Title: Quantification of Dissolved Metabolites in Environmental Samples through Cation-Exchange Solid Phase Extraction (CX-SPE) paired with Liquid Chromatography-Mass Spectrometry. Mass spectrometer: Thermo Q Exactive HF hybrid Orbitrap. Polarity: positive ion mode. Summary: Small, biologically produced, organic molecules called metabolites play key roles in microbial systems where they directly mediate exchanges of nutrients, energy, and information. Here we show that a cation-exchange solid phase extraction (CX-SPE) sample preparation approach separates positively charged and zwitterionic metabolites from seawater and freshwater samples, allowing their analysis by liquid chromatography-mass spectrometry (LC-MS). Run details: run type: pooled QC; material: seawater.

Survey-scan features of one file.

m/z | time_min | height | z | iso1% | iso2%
140.118 | 9.54 | 1.7e5 | - | - | -
126.067 | 9.54 | 1.6e5 | - | - | -
117.103 | 9.54 | 1.5e5 | - | - | -
145.097 | 9.54 | 1.4e5 | - | - | -
142.098 | 9.54 | 1.4e5 | - | - | -
169.072 | 9.57 | 5.4e5 | - | - | -
86.097 | 9.57 | 1.5e5 | - | - | -
117.114 | 9.59 | 1.5e6 | 1 | 5 | -
153.090 | 9.59 | 9.2e5 | 1 | 5 | 37
212.095 | 9.60 | 4.8e7 | 1 | 7 | 1
257.154 | 9.60 | 2.7e5 | - | - | -
294.033 | 9.60 | 1.7e5 | - | - | -
82.946 | 9.62 | 1.3e5 | - | - | -
60.045 | 9.64 | 9.6e5 | - | - | -
80.949 | 9.65 | 3.7e5 | - | - | -
262.129 | 9.67 | 2.2e6 | 1 | 13 | 2
106.087 | 9.67 | 3.8e5 | 1 | 5 | -
60.058 | 9.68 | 5.2e5 | - | - | -
349.995 | 9.68 | 1.6e5 | - | - | -
503.124 | 9.70 | 2.2e5 | 1 | 30 | -
143.082 | 9.76 | 3.5e7 | 1 | 7 | -
97.077 | 9.76 | 6.2e5 | 1 | 6 | -
201.135 | 9.76 | 3.2e5 | 1 | 9 | -
144.079 | 9.76 | 2.5e5 | - | - | -
132.102 | 9.78 | 8.6e6 | 1 | 7 | -
405.200 | 9.78 | 1.4e5 | 1 | 26 | -
146.981 | 9.81 | 2.5e5 | - | - | -
62.983 | 9.81 | 1.8e5 | - | - | -
445.166 | 9.82 | 1.5e6 | 1 | 16 | -
144.982 | 9.82 | 5.4e5 | - | - | -
212.033 | 9.82 | 1.6e5 | - | - | -
125.082 | 9.85 | 1.9e5 | - | - | -
385.129 | 9.93 | 2.6e5 | 1 | 18 | -
89.035 | 9.93 | 1.4e5 | - | - | -
162.113 | 10.01 | 1.5e7 | 1 | 8 | 1
447.159 | 10.01 | 1.4e5 | - | - | -
429.017 | 10.01 | 1.3e5 | - | - | -
135.048 | 10.06 | 8.3e6 | 1 | 5 | 5
146.118 | 10.12 | 8.5e6 | 1 | 7 | -
144.102 | 10.14 | 2.8e5 | 1 | 9 | -
411.990 | 10.14 | 1.4e5 | - | - | -
62.061 | 10.15 | 3.3e5 | - | - | -
62.983 | 10.15 | 2.2e5 | - | - | -
277.090 | 10.18 | 6.5e5 | - | - | -
241.130 | 10.18 | 3.6e5 | 1 | 10 | -
87.092 | 10.20 | 2.3e5 | - | - | -
236.150 | 10.23 | 4.4e5 | 1 | 11 | -
162.009 | 10.25 | 2.2e5 | - | - | -
120.066 | 10.34 | 2.8e5 | - | - | -
227.053 | 10.41 | 2.0e5 | 1 | 12 | -
346.055 | 10.44 | 1.6e5 | 1 | 13 | -
90.056 | 10.47 | 4.0e5 | - | - | -
126.022 | 10.49 | 2.4e5 | - | - | -
162.076 | 10.54 | 2.5e5 | 1 | 7 | -
180.087 | 10.54 | 2.2e5 | - | - | -
202.069 | 10.54 | 2.0e5 | 1 | 10 | -
130.047 | 10.57 | 7.6e5 | 1 | 2 | 4
252.108 | 10.63 | 2.0e5 | 1 | 12 | -
87.092 | 10.68 | 6.2e6 | 1 | 4 | -
111.092 | 10.68 | 3.5e6 | 1 | 6 | 3
73.077 | 10.68 | 3.0e6 | 1 | 3 | -
101.072 | 10.68 | 1.9e6 | - | - | -
97.077 | 10.68 | 1.6e6 | 1 | 4 | -
85.077 | 10.68 | 1.4e6 | - | - | -
98.072 | 10.68 | 1.1e6 | - | - | -
181.012 | 10.68 | 8.9e5 | - | - | -
113.108 | 10.68 | 8.4e5 | - | - | -
126.103 | 10.68 | 7.3e5 | - | - | -
118.087 | 10.68 | 6.1e5 | - | - | -
114.103 | 10.68 | 5.6e5 | - | - | -
110.072 | 10.68 | 5.2e5 | - | - | -
130.098 | 10.68 | 4.9e5 | - | - | -
129.103 | 10.68 | 4.8e5 | - | - | -
143.082 | 10.68 | 4.8e5 | - | - | -
102.067 | 10.68 | 4.6e5 | - | - | -
115.087 | 10.68 | 4.3e5 | - | - | -
141.074 | 10.68 | 4.2e5 | - | - | -
109.077 | 10.68 | 4.2e5 | 1 | 7 | -
103.087 | 10.68 | 4.1e5 | - | - | -
99.092 | 10.68 | 3.9e5 | - | - | -
140.082 | 10.68 | 3.7e5 | - | - | -
128.119 | 10.68 | 3.5e5 | - | - | -
162.113 | 10.68 | 3.2e5 | - | - | -
154.098 | 10.68 | 3.1e5 | - | - | -
127.087 | 10.68 | 2.7e5 | - | - | -
153.114 | 10.68 | 2.6e5 | - | - | -
144.113 | 10.68 | 2.5e5 | - | - | -
136.087 | 10.68 | 2.4e5 | - | - | -
165.114 | 10.68 | 2.4e5 | - | - | -
138.103 | 10.68 | 2.3e5 | - | - | -
137.082 | 10.68 | 2.2e5 | - | - | -
100.088 | 10.68 | 2.2e5 | - | - | -
117.066 | 10.68 | 2.2e5 | - | - | -
116.082 | 10.68 | 2.0e5 | - | - | -
150.103 | 10.68 | 2.0e5 | - | - | -
142.098 | 10.68 | 2.0e5 | - | - | -
99.056 | 10.68 | 2.0e5 | - | - | -
125.108 | 10.68 | 2.0e5 | - | - | -
140.118 | 10.68 | 2.0e5 | - | - | -
117.103 | 10.68 | 2.0e5 | - | - | -
151.098 | 10.68 | 1.9e5 | - | - | -
169.109 | 10.68 | 1.9e5 | - | - | -
146.118 | 10.68 | 1.9e5 | - | - | -
122.072 | 10.68 | 1.8e5 | - | - | -
168.113 | 10.68 | 1.8e5 | - | - | -
89.072 | 10.68 | 1.8e5 | - | - | -
132.102 | 10.68 | 1.7e5 | - | - | -
160.097 | 10.68 | 1.7e5 | - | - | -
128.082 | 10.68 | 1.6e5 | - | - | -
130.134 | 10.68 | 1.6e5 | - | - | -
131.082 | 10.68 | 1.5e5 | - | - | -
163.098 | 10.68 | 1.5e5 | - | - | -
139.098 | 10.68 | 1.5e5 | - | - | -
70.066 | 10.68 | 1.5e5 | - | - | -
155.093 | 10.68 | 1.5e5 | - | - | -
99.067 | 10.68 | 1.4e5 | - | - | -
142.080 | 10.68 | 1.4e5 | - | - | -
126.067 | 10.68 | 1.4e5 | - | - | -
183.124 | 10.68 | 1.4e5 | - | - | -
135.048 | 10.68 | 1.4e5 | - | - | -
84.056 | 10.68 | 1.4e5 | - | - | -
145.097 | 10.68 | 1.4e5 | - | - | -
180.109 | 10.68 | 1.3e5 | - | - | -
60.058 | 10.71 | 5.1e5 | - | - | -
156.077 | 10.81 | 4.9e5 | 1 | 7 | 4
157.074 | 10.81 | 2.8e5 | 1 | 7 | -
87.092 | 10.86 | 1.3e6 | 1 | 4 | -
130.098 | 10.86 | 1.3e5 | - | - | -
290.135 | 10.94 | 2.2e5 | 1 | 12 | -
90.056 | 10.99 | 3.1e5 | - | - | -
93.074 | 11.00 | 7.2e5 | 1 | 3 | -
132.066 | 11.00 | 6.0e5 | 1 | 5 | -
130.123 | 11.00 | 1.6e5 | - | - | -
60.058 | 11.07 | 5.0e5 | - | - | -
179.074 | 11.10 | 5.3e5 | 1 | 9 | -
810.135 | 11.12 | 1.4e5 | 1 | 27 | -
130.050 | 11.25 | 3.1e5 | 1 | 6 | -
132.077 | 11.26 | 3.8e6 | 1 | 4 | 1
147.077 | 11.26 | 5.0e5 | 1 | 6 | -
258.111 | 11.26 | 3.4e5 | 1 | 9 | -
120.066 | 11.26 | 2.4e5 | - | - | -
159.077 | 11.33 | 6.0e5 | 1 | 7 | -
148.061 | 11.62 | 2.5e5 | 1 | 7 | -
353.056 | 11.64 | 1.6e6 | 1 | 12 | 2
375.038 | 11.64 | 3.1e5 | 1 | 12 | -
146.093 | 11.64 | 2.3e5 | 1 | 6 | -
87.092 | 11.65 | 1.1e6 | 1 | 5 | -
227.114 | 11.70 | 2.8e5 | 1 | 11 | -
130.159 | 11.70 | 1.9e5 | - | - | -
106.050 | 11.72 | 2.0e5 | - | - | -
90.056 | 11.80 | 3.3e5 | - | - | -
104.071 | 11.87 | 8.0e5 | 1 | 4 | -
365.106 | 11.87 | 2.3e5 | - | - | -
86.061 | 11.87 | 1.8e5 | - | - | -
148.061 | 12.01 | 3.3e5 | 1 | 6 | -
60.058 | 12.16 | 4.6e5 | - | - | -
179.035 | 12.16 | 1.8e5 | - | - | -
176.103 | 12.18 | 3.3e5 | 1 | 6 | -
159.077 | 12.18 | 2.9e5 | 1 | 6 | -
198.085 | 12.18 | 2.0e5 | 1 | 7 | -
146.118 | 12.36 | 1.7e6 | 1 | 8 | -
87.045 | 12.36 | 1.6e5 | - | - | -
87.092 | 12.44 | 4.7e5 | - | - | -
317.057 | 12.49 | 2.1e5 | 1 | 12 | -
346.010 | 12.49 | 1.4e5 | 1 | 9 | -
87.092 | 12.55 | 5.2e5 | - | - | -
60.058 | 12.65 | 4.9e5 | - | - | -
399.128 | 12.67 | 2.0e5 | - | - | -
377.146 | 12.70 | 1.2e6 | - | - | -
372.191 | 12.70 | 9.8e5 | - | - | -
376.143 | 12.70 | 1.9e5 | - | - | -
371.187 | 12.70 | 1.4e5 | - | - | -
167.023 | 12.89 | 2.3e5 | - | - | -
189.005 | 12.90 | 3.5e5 | - | - | -
162.998 | 12.90 | 1.6e5 | - | - | -
173.031 | 12.92 | 2.6e5 | - | - | -
184.980 | 12.92 | 2.4e5 | - | - | -
216.995 | 12.92 | 1.6e5 | - | - | -
193.090 | 13.07 | 2.4e5 | 1 | 9 | -
87.092 | 13.11 | 3.3e5 | - | - | -
60.058 | 13.14 | 4.4e5 | - | - | -
234.918 | 13.58 | 2.7e5 | - | - | -
168.946 | 13.58 | 2.0e5 | - | - | -
60.058 | 13.68 | 4.4e5 | - | - | -
60.058 | 13.75 | 4.3e5 | - | - | -
60.058 | 13.90 | 5.0e5 | - | - | -
144.928 | 13.91 | 2.5e5 | - | - | -
274.911 | 13.93 | 1.3e5 | - | - | -
128.954 | 13.95 | 2.4e6 | - | - | -
60.058 | 14.03 | 4.7e5 | - | - | -
62.983 | 14.03 | 3.3e5 | - | - | -
87.092 | 14.08 | 1.8e5 | - | - | -
60.058 | 14.17 | 5.1e5 | - | - | -
60.058 | 14.31 | 4.5e5 | - | - | -
60.058 | 14.38 | 4.5e5 | - | - | -
319.108 | 14.56 | 1.6e6 | 1 | 12 | 4
246.965 | 14.56 | 7.4e5 | 1 | 7 | 6
268.947 | 14.56 | 2.2e5 | 1 | 10 | -
60.058 | 14.58 | 5.6e5 | - | - | -
287.992 | 14.58 | 3.1e5 | 1 | 10 | 4
470.941 | 14.58 | 2.8e5 | 1 | 17 | 8
366.914 | 14.58 | 1.4e5 | - | - | -
87.092 | 14.71 | 1.8e5 | - | - | -
156.949 | 14.72 | 1.7e5 | - | - | -
140.986 | 14.74 | 1.3e5 | - | - | -
284.870 | 14.87 | 2.3e5 | - | - | -
204.913 | 14.87 | 1.6e5 | - | - | -
354.027 | 14.89 | 1.4e5 | 1 | 9 | 8
60.065 | 14.94 | 2.0e6 | - | - | -
60.058 | 14.94 | 6.5e5 | - | - | -
257.092 | 14.97 | 2.4e5 | 1 | 8 | -
215.081 | 15.00 | 4.2e6 | 1 | 6 | 4
137.983 | 15.00 | 3.5e5 | - | - | -
252.977 | 15.00 | 1.4e5 | - | - | -
133.028 | 15.02 | 4.0e5 | - | - | -
257.933 | 15.07 | 1.5e5 | - | - | -
142.939 | 15.10 | 8.5e5 | - | - | -
270.149 | 15.12 | 2.8e6 | 1 | 9 | 5
262.888 | 15.12 | 7.7e5 | - | - | -
382.838 | 15.12 | 3.2e5 | - | - | -
284.870 | 15.18 | 2.2e5 | - | - | -
164.921 | 15.20 | 8.4e5 | - | - | -
306.852 | 15.20 | 1.3e5 | - | - | -
204.913 | 15.22 | 2.5e5 | - | - | -
87.092 | 15.26 | 4.1e5 | - | - | -
60.058 | 15.45 | 5.7e5 | - | - | -
179.035 | 15.50 | 2.1e5 | - | - | -
87.092 | 15.72 | 1.5e5 | - | - | -
87.092 | 16.22 | 2.1e5 | - | - | -
60.058 | 16.27 | 5.7e5 | - | - | -
87.092 | 16.70 | 1.5e5 | - | - | -
104.108 | 16.81 | 2.3e6 | 1 | 6 | -
189.160 | 16.84 | 3.7e5 | 1 | 10 | -
87.092 | 17.69 | 2.5e5 | - | - | -
87.092 | 19.09 | 1.4e5 | - | - | -
143.040 | 19.62 | 2.3e5 | - | - | -
175.119 | 19.73 | 2.0e5 | - | - | -
60.058 | 20.06 | 5.6e5 | - | - | -
168.946 | 21.18 | 2.5e5 | - | - | -
62.983 | 21.23 | 3.4e5 | - | - | -
234.918 | 21.35 | 3.5e5 | - | - | -
274.911 | 21.36 | 1.9e5 | - | - | -
145.076 | 21.36 | 1.6e5 | - | - | -
128.954 | 21.46 | 2.6e6 | - | - | -
87.092 | 21.53 | 6.1e6 | - | - | -
85.077 | 21.53 | 5.5e6 | - | - | -
111.092 | 21.53 | 3.2e6 | - | - | -
103.087 | 21.53 | 2.7e6 | - | - | -
126.103 | 21.53 | 2.0e6 | - | - | -
97.077 | 21.53 | 1.2e6 | - | - | -
109.076 | 21.53 | 7.1e5 | - | - | -
70.066 | 21.53 | 6.6e5 | - | - | -
100.087 | 21.53 | 6.5e5 | - | - | -
113.108 | 21.53 | 5.7e5 | - | - | -
117.103 | 21.53 | 5.3e5 | - | - | -
142.098 | 21.53 | 5.2e5 | - | - | -
99.092 | 21.53 | 4.5e5 | - | - | -
127.087 | 21.53 | 4.3e5 | - | - | -
84.045 | 21.53 | 4.1e5 | - | - | -
115.087 | 21.53 | 4.0e5 | - | - | -
89.072 | 21.53 | 3.8e5 | - | - | -
128.082 | 21.53 | 3.3e5 | - | - | -
151.098 | 21.53 | 3.1e5 | - | - | -
165.114 | 21.53 | 2.9e5 | - | - | -
101.108 | 21.53 | 2.8e5 | - | - | -
138.103 | 21.53 | 2.8e5 | - | - | -
129.103 | 21.53 | 2.6e5 | - | - | -
140.118 | 21.53 | 2.6e5 | - | - | -
80.050 | 21.53 | 2.2e5 | - | - | -
76.040 | 21.53 | 1.8e5 | - | - | -
96.081 | 21.53 | 1.8e5 | - | - | -
144.077 | 21.53 | 1.3e5 | - | - | -
